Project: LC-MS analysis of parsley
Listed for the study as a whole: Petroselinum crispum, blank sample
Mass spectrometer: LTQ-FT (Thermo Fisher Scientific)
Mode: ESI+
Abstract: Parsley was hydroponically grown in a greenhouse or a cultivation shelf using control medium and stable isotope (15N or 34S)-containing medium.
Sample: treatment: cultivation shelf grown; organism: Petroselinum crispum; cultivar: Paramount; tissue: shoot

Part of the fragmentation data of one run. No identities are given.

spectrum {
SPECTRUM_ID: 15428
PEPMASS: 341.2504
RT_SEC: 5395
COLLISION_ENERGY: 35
1. 305.255 / 53
2. 323.246 / 999
}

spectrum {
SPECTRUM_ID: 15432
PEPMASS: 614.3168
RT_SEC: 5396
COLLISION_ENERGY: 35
1. 307.219 / 158
2. 483.297 / 159
3. 553.353 / 149
4. 554.513 / 135
5. 568.162 / 175
6. 577.352 / 204
7. 579.390 / 241
8. 595.393 / 999
9. 596.446 / 763
10. 597.169 / 145
}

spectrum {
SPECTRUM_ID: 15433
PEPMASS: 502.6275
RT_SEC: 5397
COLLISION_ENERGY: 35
1. 147.058 / 229
2. 331.295 / 257
3. 356.417 / 239
4. 443.286 / 136
5. 460.937 / 137
6. 467.380 / 149
7. 484.542 / 999
8. 485.504 / 458
9. 492.869 / 160
10. 493.870 / 174
}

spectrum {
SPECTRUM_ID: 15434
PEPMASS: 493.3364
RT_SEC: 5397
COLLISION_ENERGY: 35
1. 359.240 / 136
2. 389.254 / 157
3. 419.346 / 136
4. 435.323 / 193
5. 447.479 / 117
6. 457.235 / 180
7. 463.441 / 128
8. 465.517 / 129
9. 475.317 / 999
10. 477.954 / 147
}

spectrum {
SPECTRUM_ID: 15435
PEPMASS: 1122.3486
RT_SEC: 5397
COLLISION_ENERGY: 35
1. 666.253 / 113
2. 766.287 / 123
3. 778.031 / 142
4. 779.082 / 116
5. 878.157 / 163
6. 890.059 / 307
7. 990.175 / 999
8. 991.307 / 192
9. 996.184 / 103
10. 1103.670 / 116
}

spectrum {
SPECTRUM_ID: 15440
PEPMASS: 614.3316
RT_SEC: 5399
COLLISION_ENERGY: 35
1. 385.234 / 119
2. 393.423 / 128
3. 513.133 / 173
4. 553.481 / 154
5. 567.705 / 205
6. 577.507 / 130
7. 582.543 / 217
8. 595.550 / 999
9. 596.605 / 908
10. 597.501 / 207
}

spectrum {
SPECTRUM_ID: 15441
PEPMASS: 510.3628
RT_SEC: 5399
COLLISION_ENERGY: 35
1. 312.272 / 262
2. 392.297 / 285
3. 450.431 / 333
4. 464.356 / 324
5. 466.280 / 313
6. 478.803 / 384
7. 481.191 / 542
8. 491.760 / 882
9. 492.494 / 999
10. 493.411 / 314
}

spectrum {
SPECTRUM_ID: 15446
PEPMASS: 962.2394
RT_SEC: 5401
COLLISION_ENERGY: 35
1. 493.408 / 203
2. 653.597 / 200
3. 681.647 / 368
4. 711.120 / 195
5. 765.069 / 228
6. 799.790 / 207
7. 835.548 / 198
8. 915.660 / 359
9. 943.515 / 999
10. 944.582 / 302
}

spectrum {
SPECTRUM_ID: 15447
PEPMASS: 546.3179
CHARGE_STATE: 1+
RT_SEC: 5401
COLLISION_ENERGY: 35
1. 362.333 / 67
2. 380.385 / 70
3. 405.432 / 449
4. 485.391 / 652
5. 503.399 / 213
6. 528.221 / 999
}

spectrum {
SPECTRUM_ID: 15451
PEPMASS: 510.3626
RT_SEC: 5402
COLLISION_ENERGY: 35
1. 368.235 / 265
2. 381.997 / 195
3. 448.204 / 263
4. 464.301 / 275
5. 475.339 / 195
6. 479.221 / 335
7. 482.321 / 217
8. 491.550 / 297
9. 492.311 / 999
10. 493.224 / 309
}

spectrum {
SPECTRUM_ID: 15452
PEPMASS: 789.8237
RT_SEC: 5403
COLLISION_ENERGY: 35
1. 492.964 / 303
2. 509.563 / 241
3. 535.254 / 222
4. 539.490 / 347
5. 731.755 / 228
6. 744.566 / 419
7. 745.497 / 276
8. 753.767 / 322
9. 771.460 / 999
10. 772.437 / 691
}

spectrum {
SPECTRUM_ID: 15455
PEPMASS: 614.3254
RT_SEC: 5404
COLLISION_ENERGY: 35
1. 369.231 / 147
2. 377.043 / 154
3. 539.580 / 190
4. 555.543 / 146
5. 569.541 / 169
6. 577.605 / 208
7. 585.583 / 189
8. 595.591 / 999
9. 596.412 / 737
10. 597.272 / 181
}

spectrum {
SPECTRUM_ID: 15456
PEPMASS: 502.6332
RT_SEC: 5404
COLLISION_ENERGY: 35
1. 147.125 / 114
2. 335.222 / 142
3. 356.278 / 277
4. 445.285 / 165
5. 446.472 / 109
6. 456.144 / 352
7. 470.544 / 186
8. 478.522 / 171
9. 484.385 / 877
10. 485.382 / 999
}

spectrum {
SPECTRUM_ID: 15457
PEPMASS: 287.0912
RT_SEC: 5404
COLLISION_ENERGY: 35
1. 200.969 / 53
2. 202.087 / 88
3. 203.048 / 999
}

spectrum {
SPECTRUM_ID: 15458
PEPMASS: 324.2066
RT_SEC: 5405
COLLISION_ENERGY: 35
1. 268.183 / 999
}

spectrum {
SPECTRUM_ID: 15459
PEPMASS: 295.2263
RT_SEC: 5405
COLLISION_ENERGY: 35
1. 181.115 / 49
2. 231.276 / 40
3. 237.147 / 50
4. 241.281 / 57
5. 249.148 / 110
6. 259.225 / 127
7. 277.155 / 999
}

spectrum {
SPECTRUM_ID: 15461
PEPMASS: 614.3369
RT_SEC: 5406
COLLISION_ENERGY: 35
1. 425.326 / 219
2. 450.386 / 183
3. 539.417 / 318
4. 552.905 / 233
5. 553.996 / 183
6. 567.505 / 185
7. 577.828 / 435
8. 595.456 / 999
9. 596.438 / 937
10. 597.310 / 573
}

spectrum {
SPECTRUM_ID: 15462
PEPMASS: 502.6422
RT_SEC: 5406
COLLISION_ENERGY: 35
1. 147.053 / 189
2. 331.342 / 208
3. 356.302 / 259
4. 453.224 / 145
5. 454.848 / 186
6. 456.395 / 385
7. 457.370 / 152
8. 466.989 / 164
9. 484.379 / 690
10. 485.376 / 999
}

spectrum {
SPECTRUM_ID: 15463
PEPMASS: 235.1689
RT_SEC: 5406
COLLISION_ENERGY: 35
1. 120.980 / 293
2. 133.112 / 102
3. 165.154 / 105
4. 175.152 / 507
5. 177.100 / 103
6. 179.102 / 504
7. 189.096 / 668
8. 193.105 / 113
9. 207.185 / 118
10. 217.123 / 999
}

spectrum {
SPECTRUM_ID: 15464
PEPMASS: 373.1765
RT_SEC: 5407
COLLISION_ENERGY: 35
1. 203.119 / 124
2. 273.155 / 158
3. 283.330 / 246
4. 303.193 / 92
5. 313.249 / 125
6. 326.342 / 358
7. 337.360 / 195
8. 354.313 / 885
9. 355.340 / 999
10. 364.302 / 100
}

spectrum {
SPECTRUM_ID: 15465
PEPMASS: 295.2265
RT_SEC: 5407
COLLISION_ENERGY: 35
1. 237.034 / 54
2. 241.144 / 42
3. 249.206 / 120
4. 253.233 / 44
5. 259.205 / 79
6. 277.160 / 999
}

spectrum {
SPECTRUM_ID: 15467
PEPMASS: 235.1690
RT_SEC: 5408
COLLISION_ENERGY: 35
1. 120.983 / 329
2. 125.032 / 107
3. 141.079 / 112
4. 161.034 / 95
5. 165.061 / 98
6. 175.164 / 412
7. 179.144 / 373
8. 189.098 / 832
9. 207.093 / 92
10. 217.119 / 999
}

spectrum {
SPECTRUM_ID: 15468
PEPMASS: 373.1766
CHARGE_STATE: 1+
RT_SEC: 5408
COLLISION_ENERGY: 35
1. 225.140 / 170
2. 273.127 / 294
3. 280.024 / 248
4. 313.354 / 201
5. 325.784 / 294
6. 328.920 / 174
7. 331.259 / 156
8. 337.410 / 291
9. 355.313 / 999
10. 363.371 / 172
}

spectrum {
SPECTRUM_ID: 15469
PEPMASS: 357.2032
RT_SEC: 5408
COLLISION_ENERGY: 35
1. 257.107 / 999
2. 338.335 / 106
3. 339.236 / 165
}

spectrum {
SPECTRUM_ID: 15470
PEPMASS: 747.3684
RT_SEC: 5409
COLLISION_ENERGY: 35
1. 389.155 / 293
2. 483.450 / 310
3. 497.348 / 343
4. 507.316 / 431
5. 575.305 / 421
6. 675.621 / 302
7. 695.596 / 462
8. 728.552 / 796
9. 729.509 / 999
10. 730.488 / 432
}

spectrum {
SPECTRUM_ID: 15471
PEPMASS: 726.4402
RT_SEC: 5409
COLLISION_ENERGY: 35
1. 573.948 / 379
2. 629.994 / 379
3. 665.502 / 659
4. 666.456 / 389
5. 667.403 / 410
6. 682.226 / 436
7. 694.420 / 329
8. 707.799 / 618
9. 708.611 / 999
10. 709.532 / 412
}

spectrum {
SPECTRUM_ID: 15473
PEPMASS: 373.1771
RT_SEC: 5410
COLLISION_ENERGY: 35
1. 273.118 / 113
2. 279.336 / 152
3. 283.312 / 246
4. 312.695 / 140
5. 315.335 / 117
6. 325.981 / 450
7. 327.266 / 129
8. 336.362 / 114
9. 354.425 / 785
10. 355.373 / 999
}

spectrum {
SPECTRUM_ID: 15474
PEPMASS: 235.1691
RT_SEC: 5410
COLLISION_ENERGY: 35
1. 121.058 / 301
2. 133.019 / 93
3. 137.087 / 94
4. 141.034 / 100
5. 175.055 / 422
6. 179.067 / 290
7. 189.111 / 709
8. 193.104 / 93
9. 207.166 / 98
10. 217.171 / 999
}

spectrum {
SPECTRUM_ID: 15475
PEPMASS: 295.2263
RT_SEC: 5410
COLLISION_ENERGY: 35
1. 249.214 / 91
2. 259.287 / 68
3. 277.179 / 999
}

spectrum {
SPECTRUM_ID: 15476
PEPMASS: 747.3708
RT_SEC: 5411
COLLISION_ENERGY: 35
1. 414.239 / 204
2. 479.116 / 272
3. 497.375 / 256
4. 507.443 / 827
5. 584.557 / 236
6. 689.456 / 215
7. 701.357 / 204
8. 719.012 / 190
9. 728.590 / 767
10. 729.549 / 999
}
